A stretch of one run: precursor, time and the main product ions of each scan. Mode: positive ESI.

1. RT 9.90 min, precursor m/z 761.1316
Product m/z  Rel. Int.
89.0548  3
115.0696  2
177.1009  2
374.2112  2
476.2667  2
512.2981  2
683.4197  2
712.4319  3
712.7735  3
761.1328  100

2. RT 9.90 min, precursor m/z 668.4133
Product m/z  Rel. Int.
117.0849  3
175.1239  2
351.2015  2
389.2310  2
395.2278  2
405.2252  2
417.2370  2
447.2634  3
453.2685  2
668.4118  100

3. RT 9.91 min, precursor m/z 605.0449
Product m/z  Rel. Int.
108.0801  3
117.0830  4
375.2174  3
389.2257  3
402.2390  5
433.2574  3
447.2664  5
505.3080  3
563.3532  3
605.0419  100

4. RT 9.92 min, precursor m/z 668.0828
Product m/z  Rel. Int.
99.0754  1
117.0842  2
377.1948  1
389.2322  2
402.7372  1
482.2861  1
505.3055  2
563.3440  2
665.3988  1
668.0824  100

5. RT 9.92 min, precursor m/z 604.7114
Product m/z  Rel. Int.
117.0853  2
380.2225  2
389.2339  3
447.2730  2
460.2713  2
489.8029  2
491.2989  2
505.3109  2
563.3488  2
604.7111  100

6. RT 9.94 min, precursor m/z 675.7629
Product m/z  Rel. Int.
117.0857  68
319.1557  66
374.2077  78
377.1924  94
432.2490  100
435.2333  68
438.2671  76
461.2700  91
490.2886  71
548.3279  81

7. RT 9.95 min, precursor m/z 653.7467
Product m/z  Rel. Int.
117.0868  3
157.1155  3
331.1952  3
389.2398  2
405.2324  3
447.2739  2
463.2719  2
505.3117  2
623.3798  3
653.7468  100

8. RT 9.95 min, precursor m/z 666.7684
Product m/z  Rel. Int.
117.0870  77
333.1726  86
381.2216  93
389.2348  100
449.2544  67
497.2951  86
505.3153  72
563.3528  77
663.4109  88
664.0926  66

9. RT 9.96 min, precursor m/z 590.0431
Product m/z  Rel. Int.
99.0731  3
117.0878  3
157.1137  3
317.1867  3
380.2252  3
409.2490  3
438.2742  3
447.2732  4
505.3101  3
590.0407  100

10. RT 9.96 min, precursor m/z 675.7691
Product m/z  Rel. Int.
380.2323  69
389.2362  80
403.2275  86
403.7411  66
432.2515  85
447.2757  93
490.2886  81
505.3107  68
653.4161  100
653.7452  74

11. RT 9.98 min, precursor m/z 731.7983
Product m/z  Rel. Int.
115.0705  1
117.0863  2
352.2024  1
453.2798  1
482.3052  1
490.2969  1
682.7623  1
683.1015  1
683.4261  2
731.7987  100

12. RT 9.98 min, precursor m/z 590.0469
Product m/z  Rel. Int.
186.1213  2
331.1978  3
371.2303  2
389.2389  3
429.2712  2
447.2811  3
505.3193  3
506.3206  2
563.3565  4
590.0461  100

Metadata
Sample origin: Mus musculus
Mass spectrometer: maXis
Material: feces
Treatment: 2FL in drinking water
Time: day after treatment: d8
Treatment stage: Post-treatment
Method: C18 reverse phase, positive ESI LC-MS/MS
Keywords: Metabolomics
Repository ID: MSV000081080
